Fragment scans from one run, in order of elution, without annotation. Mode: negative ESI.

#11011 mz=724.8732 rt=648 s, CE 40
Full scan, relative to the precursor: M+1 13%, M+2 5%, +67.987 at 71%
[112.9844]=63
[190.0156]=13
[208.2408]=14
[248.9631]=16
[300.9829]=100
[316.9503]=19
[700.3938]=16
[710.3317]=28

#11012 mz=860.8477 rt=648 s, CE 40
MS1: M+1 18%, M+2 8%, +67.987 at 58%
[72.9468]=11
[112.9851]=19
[225.2665]=12
[300.9840]=100
[415.4298]=13
[428.8130]=14
[498.4537]=19
[710.2098]=25
[710.3320]=15

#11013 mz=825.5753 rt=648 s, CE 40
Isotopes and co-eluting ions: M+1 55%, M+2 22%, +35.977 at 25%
[74.0286]=22
[132.9478]=21
[189.0515]=20
[268.8141]=24
[277.2209]=38
[279.2369]=88
[280.2411]=32
[281.2527]=65
[300.9987]=100
[505.7292]=21

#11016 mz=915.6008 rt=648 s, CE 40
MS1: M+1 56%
[69.0836]=12
[277.1829]=29
[283.8053]=14
[300.9998]=100
[710.5852]=24

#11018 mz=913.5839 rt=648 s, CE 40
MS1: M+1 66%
[128.9709]=16
[129.1209]=14
[221.9306]=15
[257.1574]=51
[300.9711]=100
[301.0151]=61
[386.3783]=16
[538.7782]=15
[670.9907]=15
[713.0837]=29

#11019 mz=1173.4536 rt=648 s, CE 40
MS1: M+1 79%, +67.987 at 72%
[105.0713]=66
[300.9919]=100
[434.7116]=81
[872.4624]=80

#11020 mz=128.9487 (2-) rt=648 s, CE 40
[73.2912]=41
[219.5112]=100
[221.6623]=84
[221.6838]=42
[225.5871]=38

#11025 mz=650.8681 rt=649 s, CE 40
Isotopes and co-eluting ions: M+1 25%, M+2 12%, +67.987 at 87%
[119.8640]=19
[174.9561]=34
[188.0790]=17
[242.9422]=24
[300.9661]=37
[301.0075]=100
[550.0857]=17
[591.5248]=18

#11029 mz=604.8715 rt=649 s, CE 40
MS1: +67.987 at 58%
[60.7412]=9
[61.4902]=7
[62.6504]=17
[71.5190]=11
[153.6019]=8
[160.0179]=8
[203.3618]=9
[300.9872]=100

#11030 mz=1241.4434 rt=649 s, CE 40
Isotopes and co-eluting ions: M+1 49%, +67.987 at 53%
[133.8591]=22
[141.8348]=23
[265.8506]=19
[300.9756]=100
[301.0176]=38
[710.5108]=46

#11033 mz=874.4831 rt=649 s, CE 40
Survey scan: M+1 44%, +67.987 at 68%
[78.9583]=19
[125.0745]=16
[279.2349]=22
[300.9654]=54
[301.0096]=100
[590.8195]=19
[710.3808]=37
[710.5176]=27

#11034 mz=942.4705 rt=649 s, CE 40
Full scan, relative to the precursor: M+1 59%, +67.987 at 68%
[189.9345]=31
[227.8079]=26
[279.2354]=65
[300.9796]=63
[447.7455]=30
[738.5173]=100
[821.0803]=28

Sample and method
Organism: Triticum aestivum
Instrument: Thermo Q Exactive HF-X Orbitrap
Strain: Zhengmai 7698
Method: negative polarity, C18
Material: grain
Extract: 80% methanol
This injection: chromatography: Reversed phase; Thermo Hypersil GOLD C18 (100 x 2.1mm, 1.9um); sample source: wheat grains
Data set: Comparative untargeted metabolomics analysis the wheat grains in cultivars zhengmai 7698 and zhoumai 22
